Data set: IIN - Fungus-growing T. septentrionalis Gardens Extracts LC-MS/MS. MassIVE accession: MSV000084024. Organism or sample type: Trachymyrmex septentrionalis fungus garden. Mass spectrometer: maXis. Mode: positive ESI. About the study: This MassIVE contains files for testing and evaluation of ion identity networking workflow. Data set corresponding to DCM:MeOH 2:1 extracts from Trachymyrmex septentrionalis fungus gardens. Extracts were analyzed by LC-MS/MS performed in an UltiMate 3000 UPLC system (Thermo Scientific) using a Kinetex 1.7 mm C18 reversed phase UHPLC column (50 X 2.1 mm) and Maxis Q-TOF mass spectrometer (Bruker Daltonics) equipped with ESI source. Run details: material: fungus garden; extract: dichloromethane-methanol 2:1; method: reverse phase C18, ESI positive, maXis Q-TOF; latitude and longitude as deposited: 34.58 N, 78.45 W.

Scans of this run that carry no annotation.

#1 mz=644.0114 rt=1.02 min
478.294 65
530.640 54
535.896 64
581.980 54
589.668 58
602.032 181
602.117 67
603.025 102
623.944 54
644.014 999

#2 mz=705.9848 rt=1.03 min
478.002 143
563.860 149
582.015 365
602.026 511
617.648 141
622.017 172
640.982 153
644.013 999
685.979 418
705.991 701

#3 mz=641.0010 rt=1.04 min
329.993 73
393.861 58
455.970 64
496.116 59
528.593 76
582.016 76
601.906 64
602.018 999
604.070 87
622.054 67

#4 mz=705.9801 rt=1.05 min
398.669 115
582.001 191
589.787 130
602.005 165
622.032 140
643.939 178
644.008 999
645.000 293
659.972 166
705.977 657

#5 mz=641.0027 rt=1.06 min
310.983 127
328.996 124
371.970 109
470.877 116
551.967 154
582.029 120
602.041 999
602.995 165
637.993 153
640.999 305

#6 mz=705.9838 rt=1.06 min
581.745 106
582.011 143
601.965 100
602.018 438
608.823 98
639.968 136
644.005 999
659.982 109
685.966 281
705.980 581

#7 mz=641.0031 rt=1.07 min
138.982 123
240.192 102
418.855 96
538.003 124
552.717 98
581.993 140
582.322 101
602.021 999
603.036 230
641.006 302

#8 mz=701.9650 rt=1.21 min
162.918 72
337.105 74
429.921 62
538.021 83
558.004 57
582.016 53
602.026 189
644.009 999
659.981 71
678.005 47

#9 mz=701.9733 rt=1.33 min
356.885 84
459.716 88
519.751 84
602.025 165
622.027 100
644.008 999
645.026 118
665.973 79
685.987 134
687.071 78

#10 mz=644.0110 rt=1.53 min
312.961 61
426.818 110
518.012 110
519.016 96
521.003 93
575.971 64
582.017 117
601.980 130
602.035 265
644.004 999

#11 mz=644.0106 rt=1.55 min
233.069 104
250.940 132
298.988 147
415.151 93
518.009 87
540.006 139
602.021 537
602.070 105
637.949 125
644.005 999

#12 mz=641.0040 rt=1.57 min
290.975 89
339.996 96
539.953 87
540.005 124
582.025 71
602.015 999
603.012 288
638.001 126
638.953 89
641.003 367

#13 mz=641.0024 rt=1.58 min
291.947 130
455.994 183
518.145 94
536.681 124
539.995 87
582.004 201
602.020 999
603.035 116
621.039 99
640.995 740

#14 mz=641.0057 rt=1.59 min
249.902 183
260.875 243
414.953 124
472.900 114
519.997 140
537.997 171
565.269 145
582.009 300
602.017 999
633.025 214

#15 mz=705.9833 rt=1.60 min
142.018 151
304.958 122
429.874 134
455.981 119
542.680 128
602.027 907
622.035 254
644.019 999
703.967 123
705.994 697

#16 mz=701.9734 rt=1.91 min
206.967 122
438.804 84
501.981 111
518.692 95
551.778 92
582.031 190
601.995 87
602.088 108
623.011 76
644.009 999

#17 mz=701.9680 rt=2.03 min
425.833 118
518.004 93
532.204 124
582.017 278
602.034 330
617.959 147
622.018 104
639.985 108
644.010 999
645.031 170

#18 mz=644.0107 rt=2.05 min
269.932 115
457.010 176
522.003 118
542.013 127
562.007 120
582.022 158
602.025 995
637.987 153
639.975 330
644.005 999

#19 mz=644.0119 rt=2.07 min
393.989 143
435.978 143
525.004 99
536.757 104
540.005 125
562.004 198
602.018 429
603.009 115
604.015 98
644.010 999

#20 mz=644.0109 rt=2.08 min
125.989 66
170.957 66
457.986 81
518.008 78
539.997 127
582.014 81
601.950 73
602.023 401
603.036 118
644.005 999

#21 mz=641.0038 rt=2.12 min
340.002 123
358.031 101
490.037 93
592.842 128
602.025 999
602.778 91
603.027 183
628.396 84
637.970 81
641.009 329

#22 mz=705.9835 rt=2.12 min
330.964 121
478.982 122
533.966 138
539.989 185
581.976 169
600.532 179
602.017 713
640.956 141
644.007 999
645.013 312

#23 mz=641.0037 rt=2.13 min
329.006 122
340.225 101
361.830 68
508.955 71
540.014 118
582.017 89
602.024 999
603.043 113
604.052 106
641.004 385

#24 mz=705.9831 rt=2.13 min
344.871 170
581.991 144
602.030 639
603.024 199
622.030 148
631.536 150
639.966 166
644.010 999
665.954 270
705.982 967

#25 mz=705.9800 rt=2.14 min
521.996 110
548.788 117
582.012 99
602.028 405
602.078 137
621.970 119
622.026 156
644.012 475
645.028 157
705.987 999

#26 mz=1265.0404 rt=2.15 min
260.944 74
553.806 105
622.720 74
644.013 999
645.012 186
645.995 136
662.843 79
676.625 71
808.570 79
994.609 117

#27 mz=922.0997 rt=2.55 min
208.011 64
301.071 999
302.069 184
303.069 166
304.070 104
504.385 56
679.668 68
688.487 55
705.408 67
834.797 53

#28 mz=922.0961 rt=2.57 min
266.941 53
279.093 43
301.070 999
302.078 135
344.194 53
408.997 43
459.399 54
731.973 47
789.974 75
917.259 44

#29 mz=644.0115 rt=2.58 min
333.947 93
354.941 83
518.004 108
520.000 92
522.034 81
582.015 190
602.024 999
603.025 229
639.982 82
644.015 516

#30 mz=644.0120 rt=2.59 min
167.942 119
181.956 100
269.935 125
271.975 139
540.002 138
582.014 126
602.026 999
603.033 224
619.966 102
638.095 94

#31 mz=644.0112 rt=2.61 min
248.995 95
292.924 115
507.033 113
519.998 97
601.957 220
602.032 999
622.030 142
638.976 102
639.973 220
644.013 610

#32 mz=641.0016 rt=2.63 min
218.001 48
328.775 45
329.000 49
345.098 68
540.011 72
582.033 93
602.026 999
603.022 53
603.042 68
640.999 214

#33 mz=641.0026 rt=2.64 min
359.100 106
381.182 85
403.854 95
464.798 100
518.007 76
521.620 74
540.000 91
602.015 999
603.026 308
641.004 423

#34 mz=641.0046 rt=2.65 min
269.987 87
327.144 62
397.163 63
435.968 82
518.006 72
566.771 62
602.022 999
603.024 94
604.003 68
641.008 329

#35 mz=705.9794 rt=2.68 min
271.914 207
561.770 223
582.009 250
601.900 187
602.026 702
603.028 258
611.076 223
644.013 589
645.015 266
705.975 999

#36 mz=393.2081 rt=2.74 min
149.023 94
181.056 72
196.906 78
294.892 31
328.948 48
375.976 35
393.207 999

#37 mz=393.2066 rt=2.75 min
119.956 85
137.133 73
149.022 96
186.827 103
212.917 74
298.947 69
300.090 90
325.199 70
345.968 83
393.207 999

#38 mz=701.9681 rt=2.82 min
152.980 121
452.956 117
508.719 162
560.847 121
602.027 448
618.975 142
643.953 164
644.007 999
644.988 122
696.966 131

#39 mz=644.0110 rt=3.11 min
207.047 101
212.908 104
365.120 120
484.939 96
518.023 91
563.008 105
582.010 157
602.020 999
603.026 156
639.952 103

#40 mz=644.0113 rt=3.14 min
367.820 233
502.006 150
518.018 122
520.006 131
542.003 223
585.976 126
602.025 999
603.019 168
619.958 234
644.014 571

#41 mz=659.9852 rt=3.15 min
250.933 208
283.074 145
354.736 181
370.885 136
444.845 130
448.149 136
540.007 311
602.016 999
604.042 181
622.019 217

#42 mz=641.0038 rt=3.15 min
102.090 76
309.968 76
452.169 71
518.020 70
540.006 129
582.007 79
602.029 999
602.189 67
603.018 155
603.053 117

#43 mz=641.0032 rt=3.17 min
152.885 71
171.129 72
339.003 79
518.025 86
562.027 83
582.009 110
601.969 110
602.024 999
603.031 125
640.995 356

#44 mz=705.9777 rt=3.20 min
249.079 119
259.052 164
415.115 125
518.011 198
602.027 437
644.011 999
645.003 145
645.047 153
686.959 128
705.971 460

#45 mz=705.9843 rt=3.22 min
336.853 151
451.042 165
466.993 109
550.896 117
555.953 154
561.993 249
582.661 152
602.012 237
644.007 999
705.984 680

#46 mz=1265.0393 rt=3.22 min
223.125 122
534.771 65
622.068 82
643.440 114
644.011 999
645.011 285
646.034 121
805.481 77
825.571 142
988.308 113

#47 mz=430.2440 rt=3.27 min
102.089 58
115.036 59
123.117 150
159.063 287
160.058 46
204.144 50
216.123 999
217.123 75
304.909 51
430.246 143

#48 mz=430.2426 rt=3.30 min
115.039 115
123.108 123
124.140 90
159.063 164
192.098 72
216.119 999
217.130 70
242.139 70
283.056 63
430.249 98

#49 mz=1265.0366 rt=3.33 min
132.988 202
305.144 113
484.993 123
568.981 106
618.357 209
623.821 120
644.010 999
645.018 429
646.015 122
879.439 169

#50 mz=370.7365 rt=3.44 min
100.964 483
247.149 339
270.975 318
279.971 440
280.973 999
288.994 639
289.982 728
297.987 512
298.983 398
300.969 415

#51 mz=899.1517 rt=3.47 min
218.114 623
219.112 106
278.132 999
279.123 169
441.001 86
509.309 92
536.440 88
686.972 110
695.959 89
713.946 99

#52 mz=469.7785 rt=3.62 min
133.087 825
177.106 999
229.084 733
240.104 779
254.139 834
313.206 843
334.858 889
337.120 880
338.015 889
407.258 742

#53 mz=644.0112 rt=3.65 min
118.994 115
127.991 112
485.895 147
497.989 130
582.019 149
602.022 999
603.028 201
619.985 150
639.993 118
644.010 533

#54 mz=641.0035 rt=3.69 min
275.920 56
465.111 55
582.026 64
591.353 57
601.964 55
602.018 999
602.178 60
603.032 282
604.025 98
641.003 239

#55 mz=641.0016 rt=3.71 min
300.990 141
353.230 74
361.900 73
374.674 79
479.978 75
582.036 75
593.494 68
602.024 999
603.018 133
640.998 213

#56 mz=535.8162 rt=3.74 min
131.067 346
133.086 792
134.094 346
144.071 340
146.091 644
177.112 999
178.118 275
199.120 310
375.219 313
479.255 245

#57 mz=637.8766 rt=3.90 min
133.084 119
134.086 109
155.096 225
227.931 119
260.953 104
348.851 141
516.813 119
526.277 106
553.995 112
602.015 999

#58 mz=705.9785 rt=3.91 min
177.111 135
308.788 155
381.015 185
401.161 120
582.009 166
602.028 443
602.114 120
623.058 179
644.010 999
705.978 470

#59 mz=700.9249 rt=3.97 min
133.083 381
177.106 248
221.135 225
434.963 96
594.898 107
602.021 146
622.031 136
639.928 105
644.004 999
645.004 141

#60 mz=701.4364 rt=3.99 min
133.077 112
199.076 157
351.013 103
371.928 128
403.823 130
529.933 123
644.020 999
644.125 109
645.001 174
656.231 107
